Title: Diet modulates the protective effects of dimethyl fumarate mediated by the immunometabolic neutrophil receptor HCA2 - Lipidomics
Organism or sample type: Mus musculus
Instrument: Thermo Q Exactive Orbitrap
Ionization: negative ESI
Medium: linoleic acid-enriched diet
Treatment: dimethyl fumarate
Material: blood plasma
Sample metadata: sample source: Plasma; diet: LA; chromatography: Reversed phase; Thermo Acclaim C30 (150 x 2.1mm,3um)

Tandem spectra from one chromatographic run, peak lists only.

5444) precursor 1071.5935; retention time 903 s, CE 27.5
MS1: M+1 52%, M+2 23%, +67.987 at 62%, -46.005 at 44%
#m/z (Th)	Abund %
513.378	21
311.108	26
304.202	24
274.053	22
218.022	22
123.938	24
91.974	100

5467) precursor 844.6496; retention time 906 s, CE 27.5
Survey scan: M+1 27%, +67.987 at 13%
#m/z (Th)	Abund %
833.811	13
825.555	13
784.636	31
766.657	11
367.778	11
279.233	100
269.212	10
205.175	11
119.037	12
96.862	9
91.975	49
78.889	9
76.017	8

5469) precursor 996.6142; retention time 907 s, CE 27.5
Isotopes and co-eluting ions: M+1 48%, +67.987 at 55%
#m/z (Th)	Abund %
618.283	12
238.482	11
112.987	100
91.975	39
84.310	9
80.858	13

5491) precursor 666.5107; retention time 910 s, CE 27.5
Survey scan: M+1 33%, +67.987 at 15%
#m/z (Th)	Abund %
604.174	13
395.222	14
377.212	18
288.292	43
287.316	12
241.218	100
152.997	36
91.977	39
78.959	19
60.901	9

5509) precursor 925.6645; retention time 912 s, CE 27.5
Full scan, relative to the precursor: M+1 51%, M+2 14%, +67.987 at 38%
#m/z (Th)	Abund %
797.653	19
112.987	100
91.979	5
91.973	7

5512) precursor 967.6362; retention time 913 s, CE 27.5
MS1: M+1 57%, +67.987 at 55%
#m/z (Th)	Abund %
771.636	17
180.974	5
112.987	100
91.979	4
91.972	5

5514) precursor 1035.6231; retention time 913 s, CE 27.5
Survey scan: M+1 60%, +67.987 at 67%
#m/z (Th)	Abund %
317.115	5
300.246	4
288.845	4
180.974	8
112.987	100
92.050	4
91.978	10
91.972	7
82.015	3

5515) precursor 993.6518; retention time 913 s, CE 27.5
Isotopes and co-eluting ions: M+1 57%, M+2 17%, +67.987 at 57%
#m/z (Th)	Abund %
797.658	14
447.780	6
152.806	5
142.908	5
112.987	100
97.055	5
93.918	5
91.975	31

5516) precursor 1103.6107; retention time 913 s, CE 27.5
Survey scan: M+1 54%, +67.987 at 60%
#m/z (Th)	Abund %
744.167	7
575.472	6
294.837	6
293.176	16
248.961	11
236.106	60
222.160	7
221.156	29
220.148	6
180.974	19
112.987	100
91.977	22

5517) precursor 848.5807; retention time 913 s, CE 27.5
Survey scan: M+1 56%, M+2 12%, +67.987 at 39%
#m/z (Th)	Abund %
798.661	11
494.363	11
476.429	6
476.352	6
381.717	6
303.233	100
259.243	8
241.035	6
151.194	6
91.975	21
82.872	5
61.988	36

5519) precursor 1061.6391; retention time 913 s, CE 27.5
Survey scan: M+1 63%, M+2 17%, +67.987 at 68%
#m/z (Th)	Abund %
1007.244	10
558.941	10
198.118	11
192.090	10
112.987	100
91.978	41
91.972	19

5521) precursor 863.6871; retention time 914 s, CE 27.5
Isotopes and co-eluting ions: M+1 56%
#m/z (Th)	Abund %
803.669	100
310.285	24
168.044	57
140.029	19
128.882	14
104.055	15
99.042	14
91.979	31
91.973	47
79.992	17

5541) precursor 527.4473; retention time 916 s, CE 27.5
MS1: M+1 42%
#m/z (Th)	Abund %
527.447	100
418.259	1
215.155	2
91.975	4

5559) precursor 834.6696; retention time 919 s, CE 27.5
#m/z (Th)	Abund %
774.648	18
508.346	4
283.264	100
168.044	4
91.973	8

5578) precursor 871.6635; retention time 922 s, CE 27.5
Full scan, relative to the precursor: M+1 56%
#m/z (Th)	Abund %
91.979	3
61.988	100

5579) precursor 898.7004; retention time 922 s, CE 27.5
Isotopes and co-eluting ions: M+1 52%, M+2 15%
#m/z (Th)	Abund %
91.978	5
91.973	5
89.025	100

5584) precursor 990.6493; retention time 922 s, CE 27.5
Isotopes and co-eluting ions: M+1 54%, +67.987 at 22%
#m/z (Th)	Abund %
489.741	14
351.430	12
252.108	11
112.987	100
91.975	61

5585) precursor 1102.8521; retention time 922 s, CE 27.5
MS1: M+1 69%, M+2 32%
#m/z (Th)	Abund %
689.735	10
506.138	8
441.906	8
372.143	8
293.175	22
248.901	11
246.854	8
236.106	100
221.155	56
220.147	11
112.987	13
106.920	7
94.995	6
93.077	7
91.979	15
91.973	24
79.931	6

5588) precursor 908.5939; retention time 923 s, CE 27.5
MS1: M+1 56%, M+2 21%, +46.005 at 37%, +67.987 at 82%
#m/z (Th)	Abund %
756.885	50
426.506	49
309.281	57
291.681	51
267.961	54
241.947	52
224.853	45
176.193	54
171.108	43
109.859	44
91.978	100
91.972	78
83.964	49

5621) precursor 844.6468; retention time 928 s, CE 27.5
#m/z (Th)	Abund %
744.792	20
732.784	18
474.212	16
380.296	17
279.232	100
91.979	20
91.973	51
88.900	14
86.117	14

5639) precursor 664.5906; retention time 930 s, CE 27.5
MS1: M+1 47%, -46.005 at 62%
#m/z (Th)	Abund %
636.171	35
364.357	49
147.036	31
145.924	45
124.008	33
91.977	100
62.070	33

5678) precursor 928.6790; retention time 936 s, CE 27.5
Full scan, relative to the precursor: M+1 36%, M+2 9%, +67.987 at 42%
#m/z (Th)	Abund %
622.134	9
320.017	8
112.987	100
108.895	8
91.977	36

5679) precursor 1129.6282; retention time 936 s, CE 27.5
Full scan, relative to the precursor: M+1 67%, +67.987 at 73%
#m/z (Th)	Abund %
322.803	7
248.962	10
229.110	8
180.974	19
154.190	8
112.987	100
91.973	16

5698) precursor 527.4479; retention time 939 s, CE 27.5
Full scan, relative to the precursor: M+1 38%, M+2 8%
#m/z (Th)	Abund %
527.611	1
527.447	100
527.316	1
527.283	1

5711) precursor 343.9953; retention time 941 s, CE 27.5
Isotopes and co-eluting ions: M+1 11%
#m/z (Th)	Abund %
343.997	62
300.007	100
256.017	38
240.125	35
91.977	56

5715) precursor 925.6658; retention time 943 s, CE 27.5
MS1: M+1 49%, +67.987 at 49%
#m/z (Th)	Abund %
797.655	12
627.123	5
226.184	4
112.987	100
91.977	31
76.110	4

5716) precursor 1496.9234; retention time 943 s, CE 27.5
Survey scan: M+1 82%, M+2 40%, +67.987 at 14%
#m/z (Th)	Abund %
1496.913	78
1189.822	23
914.029	18
497.539	16
306.083	100
261.716	19
212.776	13
122.059	14

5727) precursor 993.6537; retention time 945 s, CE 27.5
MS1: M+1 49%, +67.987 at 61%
#m/z (Th)	Abund %
970.218	14
657.082	13
642.180	13
313.930	12
112.987	100
91.977	41

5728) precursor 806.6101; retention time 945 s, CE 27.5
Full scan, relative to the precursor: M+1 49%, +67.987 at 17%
#m/z (Th)	Abund %
494.362	23
329.249	100
285.258	27
225.985	12
103.860	10
91.975	52
73.028	11

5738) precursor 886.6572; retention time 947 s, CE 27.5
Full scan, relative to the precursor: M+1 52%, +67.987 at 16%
#m/z (Th)	Abund %
501.455	8
339.326	48
332.264	9
307.262	10
293.155	7
279.233	100
227.203	7
210.759	7
143.006	9
91.978	16
62.951	7

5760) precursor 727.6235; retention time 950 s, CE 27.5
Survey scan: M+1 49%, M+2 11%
#m/z (Th)	Abund %
607.112	7
583.685	6
304.239	6
91.979	12
91.973	18
61.988	100

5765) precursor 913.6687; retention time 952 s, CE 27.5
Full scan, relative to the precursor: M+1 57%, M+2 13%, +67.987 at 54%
#m/z (Th)	Abund %
841.368	35
646.613	30
334.898	26
293.119	31
280.240	27
272.306	26
209.785	26
193.057	28
112.987	100
91.974	90

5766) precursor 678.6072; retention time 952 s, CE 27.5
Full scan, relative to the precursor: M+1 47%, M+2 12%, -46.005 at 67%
#m/z (Th)	Abund %
632.604	88
535.105	48
459.373	61
418.373	52
390.373	73
308.263	44
307.091	47
219.875	49
181.043	52
91.978	99
91.972	100
70.995	50

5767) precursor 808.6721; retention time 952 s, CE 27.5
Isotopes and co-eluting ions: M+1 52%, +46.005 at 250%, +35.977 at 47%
#m/z (Th)	Abund %
717.395	28
646.615	84
392.389	35
359.296	75
305.249	48
124.088	25
119.037	33
113.026	42
101.026	45
91.978	88
91.972	63
89.025	80
78.926	40
71.014	37
59.014	100

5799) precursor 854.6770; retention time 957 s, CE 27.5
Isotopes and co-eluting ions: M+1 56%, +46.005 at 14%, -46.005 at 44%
#m/z (Th)	Abund %
646.617	63
358.409	35
303.235	59
203.931	33
196.018	29
189.892	27
119.036	35
113.025	31
106.992	27
101.026	44
91.979	38
91.973	100
89.025	49
71.014	42
68.076	26

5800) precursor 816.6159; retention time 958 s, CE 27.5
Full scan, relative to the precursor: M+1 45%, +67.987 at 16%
#m/z (Th)	Abund %
726.562	6
722.387	6
554.075	5
353.354	5
301.713	5
281.249	100
281.218	7
272.792	4
154.932	4
91.976	17
90.898	4
76.876	4

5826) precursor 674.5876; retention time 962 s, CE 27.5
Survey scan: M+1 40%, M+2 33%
#m/z (Th)	Abund %
91.978	100
91.972	76
68.345	24
56.672	19
52.093	22

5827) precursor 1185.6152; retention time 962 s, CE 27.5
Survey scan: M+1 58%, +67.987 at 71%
#m/z (Th)	Abund %
1104.126	6
817.045	6
618.024	7
415.105	6
350.835	6
344.729	6
248.961	20
180.974	21
118.150	5
112.987	100
91.979	12
91.973	25

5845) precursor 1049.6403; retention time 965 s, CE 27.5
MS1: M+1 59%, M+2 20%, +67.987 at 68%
#m/z (Th)	Abund %
180.974	7
112.987	100
91.978	8
91.972	4

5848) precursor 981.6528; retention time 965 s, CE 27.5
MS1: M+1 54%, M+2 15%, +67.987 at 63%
#m/z (Th)	Abund %
785.655	20
112.987	100
91.978	3
91.972	4

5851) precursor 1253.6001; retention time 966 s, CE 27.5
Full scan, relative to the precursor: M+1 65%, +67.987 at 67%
#m/z (Th)	Abund %
431.369	8
372.028	8
304.716	8
300.790	9
257.780	7
248.961	53
180.974	34
169.843	8
112.987	100
91.978	23
91.972	12

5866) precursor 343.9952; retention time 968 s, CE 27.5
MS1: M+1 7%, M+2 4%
#m/z (Th)	Abund %
333.179	28
300.002	50
295.241	25
281.219	33
256.015	36
178.967	27
103.922	28
91.973	100

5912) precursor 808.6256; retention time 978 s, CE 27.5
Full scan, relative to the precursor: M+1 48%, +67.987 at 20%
#m/z (Th)	Abund %
494.363	16
407.990	9
404.081	8
353.288	8
343.296	8
341.296	7
331.265	100
305.248	8
281.246	9
230.213	8
164.887	8
134.997	7
91.974	31

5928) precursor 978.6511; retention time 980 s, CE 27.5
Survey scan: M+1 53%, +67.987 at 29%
#m/z (Th)	Abund %
645.808	24
333.075	21
152.842	19
112.987	100
91.976	98
87.036	18

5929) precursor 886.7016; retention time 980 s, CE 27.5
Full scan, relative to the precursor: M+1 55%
#m/z (Th)	Abund %
826.696	11
613.368	8
540.406	8
478.579	8
279.232	7
160.839	8
138.841	7
91.973	25
89.025	100

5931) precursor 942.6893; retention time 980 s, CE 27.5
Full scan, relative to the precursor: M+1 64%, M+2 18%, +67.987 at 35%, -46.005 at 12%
#m/z (Th)	Abund %
918.311	12
507.273	11
458.715	12
416.091	9
359.315	9
112.987	100
97.878	9
91.978	13
91.973	23
74.977	10

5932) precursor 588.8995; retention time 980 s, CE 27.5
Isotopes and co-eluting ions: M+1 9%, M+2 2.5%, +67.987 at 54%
#m/z (Th)	Abund %
565.735	28
248.962	30
216.172	26
112.987	100
112.842	26
91.976	72
75.098	24
73.033	22
65.097	23

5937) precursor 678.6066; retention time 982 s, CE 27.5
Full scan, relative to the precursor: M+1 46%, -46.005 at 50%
#m/z (Th)	Abund %
657.802	29
605.698	31
500.961	34
452.939	28
378.374	38
91.977	100
74.098	26

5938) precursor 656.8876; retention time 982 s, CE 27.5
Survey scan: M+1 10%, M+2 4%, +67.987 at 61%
#m/z (Th)	Abund %
542.716	28
522.991	28
412.240	26
135.976	25
115.100	24
112.987	74
102.091	25
91.974	100
78.914	21
54.028	19

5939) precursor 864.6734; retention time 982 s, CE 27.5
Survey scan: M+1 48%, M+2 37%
#m/z (Th)	Abund %
648.837	45
528.309	44
225.171	40
211.037	39
182.199	38
179.059	40
134.960	38
119.036	38
110.874	37
91.973	100
89.025	44
79.940	38
73.883	31

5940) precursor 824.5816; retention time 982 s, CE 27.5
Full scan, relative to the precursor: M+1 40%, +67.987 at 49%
#m/z (Th)	Abund %
607.023	7
492.348	15
342.157	7
281.249	100
280.751	6
176.951	7
173.100	6
91.977	27
85.926	5

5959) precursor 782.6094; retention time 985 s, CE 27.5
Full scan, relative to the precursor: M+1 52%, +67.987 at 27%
#m/z (Th)	Abund %
683.341	5
657.472	5
638.556	6
613.569	5
494.362	8
423.225	7
393.116	5
381.353	5
360.733	5
335.295	24
305.248	100
281.251	7
91.973	15
59.921	3

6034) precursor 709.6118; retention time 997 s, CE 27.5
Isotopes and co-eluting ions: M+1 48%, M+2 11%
#m/z (Th)	Abund %
550.212	5
518.662	6
510.126	5
339.297	6
263.194	5
134.987	5
91.976	26
64.885	4
61.988	100

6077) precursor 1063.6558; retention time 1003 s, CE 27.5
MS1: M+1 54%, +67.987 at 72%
#m/z (Th)	Abund %
294.927	3
180.975	11
136.115	3
112.987	100
91.977	7
91.972	6

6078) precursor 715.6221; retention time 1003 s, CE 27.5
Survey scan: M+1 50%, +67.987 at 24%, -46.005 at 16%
#m/z (Th)	Abund %
592.900	12
239.191	9
94.879	9
91.975	40
61.988	100

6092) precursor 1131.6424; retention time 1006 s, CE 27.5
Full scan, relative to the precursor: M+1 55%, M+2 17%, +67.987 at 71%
#m/z (Th)	Abund %
808.420	3
275.728	3
248.961	15
217.024	3
180.974	16
112.987	100
91.978	6
91.972	5

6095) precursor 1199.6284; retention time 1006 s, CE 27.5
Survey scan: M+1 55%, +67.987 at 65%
#m/z (Th)	Abund %
947.391	5
416.735	4
301.215	4
295.022	4
258.287	4
248.960	16
180.974	17
112.987	100
91.976	12

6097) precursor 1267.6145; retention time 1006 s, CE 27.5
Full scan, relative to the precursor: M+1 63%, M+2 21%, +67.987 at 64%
#m/z (Th)	Abund %
866.351	7
625.214	8
316.949	9
248.961	35
211.928	6
193.018	6
180.974	22
112.987	100
91.973	16

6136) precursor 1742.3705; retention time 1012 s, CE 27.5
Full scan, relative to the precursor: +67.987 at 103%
#m/z (Th)	Abund %
990.445	28
800.673	46
799.667	100
627.269	25
522.626	24
483.210	26
370.521	22
181.456	19
153.813	16
127.724	13

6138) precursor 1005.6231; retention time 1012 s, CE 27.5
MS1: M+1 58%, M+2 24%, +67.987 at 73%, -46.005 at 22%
#m/z (Th)	Abund %
442.787	17
208.058	17
190.930	17
146.940	41
91.977	100
75.019	13

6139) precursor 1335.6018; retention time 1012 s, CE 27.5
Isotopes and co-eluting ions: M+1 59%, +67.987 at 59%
#m/z (Th)	Abund %
1061.548	15
975.944	14
544.010	12
510.483	16
316.949	14
248.960	60
180.974	33
161.906	13
112.987	100

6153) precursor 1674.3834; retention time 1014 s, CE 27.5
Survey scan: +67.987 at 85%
#m/z (Th)	Abund %
1600.193	29
1285.942	27
1044.182	23
898.180	25
800.675	95
799.671	100
670.892	21
433.775	20
400.100	20
314.295	19
240.057	19
212.007	16
158.538	12

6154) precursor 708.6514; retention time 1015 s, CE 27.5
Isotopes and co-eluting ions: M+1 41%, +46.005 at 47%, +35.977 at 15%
#m/z (Th)	Abund %
708.643	56
594.447	30
394.355	25
185.990	23
135.071	24
115.978	22
108.025	21
91.973	100

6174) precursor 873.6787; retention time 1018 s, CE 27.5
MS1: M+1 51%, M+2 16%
#m/z (Th)	Abund %
799.668	4
279.232	3
91.973	6
61.988	100

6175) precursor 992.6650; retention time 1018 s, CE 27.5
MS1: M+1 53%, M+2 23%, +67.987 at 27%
#m/z (Th)	Abund %
509.526	9
391.796	10
313.740	11
112.987	100
98.944	10
93.022	8
91.974	52

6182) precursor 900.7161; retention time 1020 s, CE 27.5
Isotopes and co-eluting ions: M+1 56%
#m/z (Th)	Abund %
782.851	5
460.979	4
326.236	6
176.069	4
119.836	4
91.978	15
91.971	9
89.025	100

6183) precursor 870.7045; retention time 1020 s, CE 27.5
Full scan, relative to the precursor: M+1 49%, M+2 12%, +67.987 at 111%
#m/z (Th)	Abund %
651.369	32
648.627	45
613.036	34
155.805	32
141.000	27
91.977	100

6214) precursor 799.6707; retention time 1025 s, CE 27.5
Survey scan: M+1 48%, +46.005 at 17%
#m/z (Th)	Abund %
799.669	87
717.807	13
522.749	14
452.703	10
281.253	11
225.931	10
168.044	100
96.942	10
91.976	37
78.959	30
72.961	10

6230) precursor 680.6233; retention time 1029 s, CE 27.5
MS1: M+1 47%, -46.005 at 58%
#m/z (Th)	Abund %
634.617	61
327.711	31
322.176	32
315.917	30
170.085	29
91.974	100

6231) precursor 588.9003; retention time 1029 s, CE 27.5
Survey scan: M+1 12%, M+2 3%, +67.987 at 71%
#m/z (Th)	Abund %
520.325	37
397.769	33
363.361	34
308.264	30
177.103	29
116.904	29
112.987	45
107.881	27
106.079	30
91.975	100

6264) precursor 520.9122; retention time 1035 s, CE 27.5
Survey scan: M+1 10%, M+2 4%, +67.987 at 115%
#m/z (Th)	Abund %
219.329	47
168.452	44
112.987	90
91.977	100
91.972	43
63.519	35
53.818	37
50.547	31

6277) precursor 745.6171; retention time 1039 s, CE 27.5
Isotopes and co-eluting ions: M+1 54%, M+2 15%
#m/z (Th)	Abund %
745.615	100
91.976	1
82.850	5

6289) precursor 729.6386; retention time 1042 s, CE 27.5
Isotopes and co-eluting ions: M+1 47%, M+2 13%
#m/z (Th)	Abund %
199.323	3
119.813	4
105.449	3
103.562	3
97.383	3
91.973	9
83.735	3
61.988	100
55.171	3

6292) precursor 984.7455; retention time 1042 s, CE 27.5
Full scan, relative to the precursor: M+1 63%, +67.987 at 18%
#m/z (Th)	Abund %
984.748	22
674.514	18
656.503	16
461.939	12
327.233	100
283.244	47
234.926	10
225.141	11
176.193	11
143.030	12
130.854	11
91.978	24
91.972	32
84.879	12
